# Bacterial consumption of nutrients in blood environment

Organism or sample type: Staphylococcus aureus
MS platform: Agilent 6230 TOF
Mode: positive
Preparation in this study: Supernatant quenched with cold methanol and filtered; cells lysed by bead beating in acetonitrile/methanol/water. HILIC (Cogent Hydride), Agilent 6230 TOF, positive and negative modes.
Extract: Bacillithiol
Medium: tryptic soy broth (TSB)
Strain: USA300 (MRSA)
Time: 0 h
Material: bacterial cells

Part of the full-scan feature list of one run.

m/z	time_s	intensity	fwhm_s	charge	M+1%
267.095	601	3.2e4	25	-	-
447.145	601	2.6e4	80	-	-
273.081	603	3.0e4	24	-	-
230.146	603	2.0e4	47	-	-
251.116	603	1.5e4	39	-	-
374.187	604	1.4e4	25	1	38
266.161	604	1.3e4	48	-	-
369.237	605	8.8e3	9	-	-
413.302	605	8.0e3	11	-	-
265.163	606	1.0e4	12	-	-
881.364	606	9.1e3	154	-	-
341.267	606	8.3e3	9	-	-
343.140	606	7.5e3	9	-	-
164.126	607	2.0e4	32	-	-
327.133	607	1.1e4	44	-	-
391.085	607	1.1e4	76	-	-
680.480	608	1.1e4	325	-	-
538.387	608	8.7e3	10	-	-
554.377	609	3.0e4	69	-	-
235.127	609	2.6e4	26	-	-
424.290	609	1.5e4	86	-	-
701.411	610	1.2e4	66	-	-
157.081	610	7.5e3	24	-	-
399.248	611	1.1e4	102	-	-
490.227	611	8.4e3	86	-	-
305.166	612	1.1e4	19	-	-
555.373	613	1.6e4	69	-	-
311.140	613	1.3e4	32	-	-
283.107	613	7.5e3	31	-	-
230.151	614	1.3e4	39	-	-
295.211	614	1.2e4	66	-	-
315.155	614	7.1e3	15	-	-
397.222	615	1.1e4	31	-	-
299.084	615	7.5e3	6	-	-
309.137	615	7.5e3	29	-	-
466.334	615	7.2e3	64	-	-
279.154	616	7.9e3	19	-	-
198.119	616	7.1e3	7	-	-
228.148	617	9.9e3	25	-	-
578.391	617	9.0e3	171	-	-
206.134	617	7.2e3	17	-	-
498.265	617	7.0e3	82	-	-
61.049	618	1.7e4	24	-	-
570.459	618	7.9e3	133	-	-
206.136	618	7.0e3	33	-	-
409.191	619	1.8e4	92	1	29
385.166	619	7.7e3	55	-	-
524.382	620	8.4e3	102	-	-
255.100	620	8.2e3	7	-	-
541.250	621	8.6e3	88	-	-
224.084	622	1.4e4	23	-	-
369.262	622	8.4e3	7	-	-
273.170	623	1.1e4	61	-	-
232.900	623	9.4e3	92	-	-
355.285	624	2.5e4	124	-	-
208.112	624	1.2e4	24	-	-
526.433	624	1.1e4	139	-	-
408.312	624	9.3e3	61	-	-
482.408	625	1.1e4	189	-	-
429.236	625	9.0e3	9	-	-
537.398	626	3.3e4	44	-	-
429.318	626	1.5e4	61	-	-
559.521	626	1.5e4	51	-	-
267.178	627	1.6e4	4	-	-
538.394	627	1.4e4	34	-	-
369.241	630	9.1e3	8	-	-
148.111	630	8.0e3	7	-	-
369.293	630	7.2e3	50	-	-
293.167	631	1.1e4	9	-	-
341.259	631	9.4e3	23	-	-
148.105	632	7.9e3	7	-	-
217.108	633	2.9e4	186	-	-
215.129	633	1.8e4	176	-	-
293.162	633	9.6e3	9	-	-
378.199	634	1.8e4	184	-	-
172.112	635	9.2e3	18	-	-
226.160	635	9.0e3	16	-	-
263.180	636	7.3e3	23	-	-
266.169	637	1.1e4	19	-	-
227.058	637	8.8e3	15	-	-
369.241	637	8.6e3	15	-	-
214.137	637	7.9e3	9	-	-
148.102	638	8.8e3	6	-	-
339.208	640	7.7e3	98	-	-
165.111	641	1.3e4	52	-	-
381.196	643	7.7e3	12	-	-
413.325	645	7.6e3	20	-	-
236.132	645	7.5e3	8	-	-
315.149	646	1.9e4	12	1	23
429.321	646	1.2e4	51	-	-
259.097	646	8.5e3	22	-	-
356.103	646	7.4e3	5	-	-
374.185	647	3.2e4	12	1	22
210.115	647	1.0e4	56	-	-
327.143	647	7.4e3	9	-	-
152.113	648	1.3e4	10	-	-
239.115	648	1.0e4	8	-	-
198.120	648	8.5e3	27	-	-
274.087	648	7.4e3	13	-	-
413.192	649	1.1e4	5	-	-
429.160	649	1.0e4	5	-	-
261.136	651	1.9e4	177	-	-
188.203	651	1.8e4	177	-	-
407.152	651	1.1e4	11	-	-
439.200	652	1.2e4	10	-	-
293.167	652	1.2e4	11	-	-
440.224	652	8.5e3	137	-	-
208.110	653	2.5e4	10	-	-
182.136	653	1.4e4	7	-	-
596.398	655	7.6e3	27	2	70
226.160	656	2.0e4	12	-	-
211.086	656	1.3e4	5	-	-
227.058	657	1.8e4	8	-	-
198.118	657	1.1e4	11	-	-
408.320	657	8.5e3	8	-	-
196.110	657	8.2e3	16	-	-
245.062	658	3.3e4	7	-	-
267.185	658	2.9e4	12	-	-
284.081	658	2.3e4	7	-	-
268.107	658	1.6e4	7	-	-
289.025	658	1.3e4	8	-	-
172.111	658	8.0e3	21	-	-
253.131	658	7.3e3	11	-	-
267.045	659	1.9e4	8	-	-
266.171	659	1.2e4	12	-	-
408.311	659	8.2e3	17	-	-
327.145	659	8.2e3	8	-	-
287.099	659	7.7e3	31	-	-
182.124	660	1.7e4	4	-	-
206.134	660	1.3e4	15	-	-
305.167	660	1.2e4	59	-	-
198.067	660	8.7e3	8	-	-
284.171	660	8.6e3	20	-	-
267.106	660	7.2e3	6	-	-
61.053	661	2.2e4	7	-	-
227.152	661	7.5e3	8	-	-
251.121	661	7.2e3	23	-	-
344.224	662	7.0e3	49	-	-
265.180	663	2.7e4	37	-	-
257.160	663	9.1e3	6	-	-
174.083	664	9.6e3	121	-	-
369.235	665	7.7e3	14	-	-
185.122	665	7.5e3	16	-	-
407.151	666	1.4e4	6	-	-
391.175	666	1.3e4	8	-	-
293.171	666	1.2e4	22	-	-
235.136	666	7.5e3	9	-	-
157.087	667	1.1e4	11	-	-
420.890	667	9.9e3	90	-	-
425.167	667	9.4e3	19	-	-
588.415	668	1.9e4	25	2	72
305.164	668	1.0e4	6	-	-
212.143	668	8.3e3	44	-	-
284.081	669	1.9e4	6	-	-
268.109	669	1.6e4	5	-	-
280.189	669	7.3e3	12	-	-
280.099	671	1.8e4	7	-	-
258.114	671	1.5e4	8	-	-
296.071	671	8.5e3	5	-	-
430.918	672	1.2e4	91	-	-
58.065	673	2.0e4	18	-	-
462.215	673	1.1e4	22	-	-
399.190	674	8.3e3	30	-	-
305.167	676	1.0e4	16	-	-
143.003	676	1.0e4	35	-	-
352.902	676	9.9e3	100	-	-
284.915	677	8.2e3	108	-	-
230.160	678	8.6e3	23	-	-
221.122	678	7.5e3	19	-	-
182.140	679	2.8e4	48	-	-
409.195	679	8.3e3	27	-	-
719.504	679	7.2e3	15	-	-
287.096	679	7.0e3	12	-	-
265.113	680	1.2e4	14	-	-
286.089	680	1.1e4	11	-	-
198.119	680	9.3e3	13	-	-
488.877	680	7.9e3	107	-	-
287.102	680	7.2e3	11	-	-
185.124	681	9.1e3	8	-	-
69.045	682	3.5e4	183	-	-
296.071	682	1.4e4	6	-	-
279.156	682	9.2e3	31	-	-
280.099	683	3.5e4	5	-	-
258.116	683	2.1e4	7	-	-
199.157	683	1.1e4	71	-	-
280.187	683	7.5e3	5	-	-
183.099	683	7.0e3	56	-	-
99.091	685	2.5e4	172	-	-
71.067	685	8.2e3	18	-	-
157.046	685	7.6e3	20	-	-
143.149	686	1.6e4	63	-	-
198.122	686	1.0e4	33	-	-
253.130	686	9.1e3	16	-	-
281.163	687	1.1e4	7	-	-
196.132	687	7.9e3	6	-	-
224.178	688	7.9e3	7	-	-
381.208	688	7.1e3	17	-	-
309.148	689	7.7e3	24	-	-
166.099	690	1.4e4	103	-	-
170.127	690	1.3e4	9	-	-
241.091	690	8.7e3	37	-	-
184.034	690	7.5e3	16	-	-
267.138	691	9.4e3	12	-	-
277.171	692	1.1e4	12	-	-
398.105	692	1.1e4	9	-	-
305.163	692	9.7e3	11	-	-
795.193	692	9.2e3	9	-	-
287.101	692	7.8e3	19	-	-
183.157	692	7.7e3	10	-	-
80.948	693	1.4e4	137	-	-
426.219	693	8.8e3	25	-	-
163.003	693	7.5e3	185	-	-
270.110	693	7.4e3	12	-	-
165.106	694	1.6e4	58	-	-
86.060	694	1.3e4	73	-	-
266.166	694	1.1e4	52	-	-
408.317	694	9.1e3	15	-	-
369.236	694	8.3e3	36	-	-
409.201	695	8.7e3	9	-	-
280.172	695	7.6e3	8	-	-
94.064	696	1.2e4	113	-	-
216.926	696	1.2e4	109	-	-
184.037	697	7.5e3	35	-	-
281.165	699	1.0e4	11	-	-
128.103	699	8.3e3	48	-	-
193.103	699	7.6e3	60	-	-
241.089	700	9.2e3	23	-	-
86.095	700	8.9e3	170	-	-
339.198	700	8.4e3	18	-	-
263.178	701	9.1e3	8	-	-
381.211	701	8.4e3	6	-	-
121.975	701	8.0e3	138	-	-
399.194	701	7.6e3	29	-	-
350.329	703	1.6e4	6	-	-
293.167	703	1.4e4	34	-	-
458.383	703	1.2e4	123	-	-
429.310	703	8.8e3	7	-	-
270.114	703	7.4e3	11	-	-
155.128	704	1.8e4	130	-	-
170.129	704	1.5e4	8	-	-
87.055	705	3.6e4	172	-	-
57.070	705	9.1e3	194	-	-
171.109	705	7.1e3	11	-	-
311.155	706	1.4e4	32	-	-
57.023	706	9.4e3	95	-	-
339.200	706	9.2e3	13	-	-
305.162	706	8.8e3	30	-	-
409.198	706	8.3e3	28	-	-
178.062	707	8.3e3	12	-	-
151.083	707	7.3e3	10	-	-
277.170	708	1.2e4	18	-	-
251.127	708	9.9e3	11	-	-
327.153	708	8.3e3	11	-	-
323.176	709	7.4e3	33	-	-
243.116	709	7.3e3	6	-	-
263.173	710	8.3e3	18	-	-
281.170	711	1.1e4	11	-	-
198.159	711	1.0e4	9	-	-
287.096	711	7.2e3	15	-	-
230.157	712	3.4e4	18	-	-
127.075	712	1.3e4	108	-	-
212.168	712	7.7e3	4	-	-
405.116	713	8.7e3	22	-	-
323.180	713	8.7e3	26	-	-
193.105	713	7.4e3	11	-	-
183.157	713	7.0e3	5	-	-
142.127	714	2.0e4	8	-	-
484.326	714	1.8e4	12	-	-
151.085	714	7.9e3	36	-	-
484.838	714	7.1e3	14	-	-
293.178	715	1.5e4	5	-	-
185.119	715	8.7e3	11	-	-
260.168	715	8.6e3	80	-	-
251.180	715	7.6e3	11	-	-
151.129	715	7.1e3	71	-	-
473.347	716	1.6e4	18	2	38
128.070	716	1.2e4	13	-	-
266.170	716	8.5e3	7	-	-
116.070	717	2.4e4	49	-	-
115.019	717	9.0e3	10	-	-
350.329	718	1.5e4	70	1	30
490.226	718	8.8e3	51	-	-
351.189	718	8.1e3	81	-	-
270.114	718	7.3e3	4	-	-
318.105	719	1.7e4	9	-	-
365.184	719	1.3e4	9	-	-
219.087	719	9.5e3	18	-	-
238.139	719	9.0e3	13	-	-
255.121	719	7.3e3	10	-	-
297.133	720	1.9e4	7	-	-
70.064	720	1.8e4	56	-	-
298.124	720	7.1e3	6	-	-
309.162	721	1.2e4	23	-	-
381.210	721	8.2e3	28	-	-
422.300	721	8.0e3	48	-	-
400.313	721	7.9e3	43	-	-
352.244	721	7.7e3	39	-	-
431.202	721	7.6e3	16	-	-
189.063	721	7.3e3	8	-	-
408.317	722	1.2e4	32	-	-
429.311	722	9.4e3	6	-	-
251.185	722	9.3e3	23	-	-
520.344	722	8.9e3	177	-	-
447.156	722	7.3e3	21	-	-
196.109	723	2.0e4	13	-	-
182.134	723	1.4e4	14	-	-
251.128	723	9.3e3	7	-	-
467.347	723	8.3e3	10	-	-
53.005	723	7.9e3	58	-	-
260.094	723	7.7e3	7	-	-
191.080	724	2.0e4	10	-	-
295.209	724	1.8e4	150	-	-
311.159	724	1.4e4	17	-	-
177.145	724	1.2e4	9	-	-
142.123	724	1.1e4	5	-	-
405.121	724	8.0e3	7	-	-
186.064	724	7.6e3	70	-	-
280.176	724	7.6e3	13	-	-
264.194	724	7.3e3	45	-	-
269.108	725	3.5e4	77	-	-
250.182	725	2.2e4	61	-	-
343.336	725	2.2e4	14	-	-
322.192	725	1.8e4	120	-	-
399.248	725	9.4e3	16	-	-
507.223	725	7.4e3	183	-	-
406.333	726	2.4e4	29	1	28
295.156	726	2.2e4	72	-	-
281.172	726	1.0e4	13	-	-
151.084	726	8.7e3	11	-	-
384.361	727	1.3e4	13	-	-
149.064	727	1.1e4	10	-	-
198.158	727	9.7e3	8	-	-
429.322	727	9.0e3	8	-	-
61.053	728	3.6e4	65	-	-
135.109	728	1.6e4	39	-	-
305.223	729	1.4e4	5	-	-
55.053	729	1.1e4	54	-	-
200.178	729	1.0e4	10	-	-
279.214	729	8.2e3	35	-	-
311.154	730	1.3e4	14	-	-
161.130	730	8.7e3	24	-	-
278.215	731	3.0e4	188	-	-
114.092	731	2.0e4	93	-	-
162.145	731	1.7e4	103	-	-
253.118	731	1.3e4	11	-	-
273.171	731	9.4e3	83	-	-
270.118	731	8.5e3	11	-	-
142.131	732	2.6e4	5	-	-
158.155	732	2.2e4	190	-	-
267.130	732	1.3e4	16	-	-
281.176	732	1.1e4	15	-	-
280.181	732	8.3e3	7	-	-
694.144	732	7.8e3	76	-	-
524.380	732	7.6e3	74	-	-
677.339	732	7.5e3	198	-	-
108.079	733	3.2e4	147	-	-
265.113	733	9.4e3	15	-	-
93.504	734	3.2e4	10	-	-
115.084	734	2.2e4	7	-	-
103.128	734	1.9e4	155	-	-
94.502	734	1.7e4	10	-	-
239.120	734	1.4e4	8	-	-
72.992	734	1.4e4	10	-	-
293.164	734	1.4e4	15	-	-
426.217	734	7.8e3	34	-	-
249.181	734	7.5e3	6	-	-
190.983	735	3.3e4	8	-	-
89.009	735	2.1e4	8	-	-
269.157	735	1.9e4	5	-	-
68.996	735	1.9e4	12	-	-
192.980	735	1.9e4	8	-	-
116.015	735	1.9e4	10	-	-
118.029	735	1.7e4	10	-	-
149.954	735	1.5e4	8	-	-
194.985	735	1.5e4	5	-	-
95.502	735	1.4e4	8	-	-
195.120	735	1.1e4	35	-	-
97.517	735	9.6e3	6	-	-
200.010	736	3.2e4	6	-	-
84.535	736	2.9e4	23	-	-
70.532	736	2.9e4	28	-	-
114.558	736	2.8e4	14	-	-
132.072	736	2.7e4	20	-	-
141.960	736	2.5e4	10	-	-
123.569	736	2.3e4	7	-	-
85.034	736	2.3e4	16	-	-
132.571	736	2.1e4	10	-	-
376.318	736	1.9e4	10	2	49
67.522	736	1.4e4	16	-	-
53.015	736	1.1e4	27	-	-
68.020	736	1.1e4	30	-	-
181.992	736	1.0e4	7	-	-
151.951	736	9.6e3	4	-	-
321.982	736	9.4e3	4	-	-
62.060	736	8.8e3	166	-	-
62.523	736	8.2e3	12	-	-
66.019	736	7.6e3	12	-	-
131.962	736	7.3e3	40	-	-
224.015	737	3.3e4	11	-	-
233.114	737	2.8e4	11	-	-
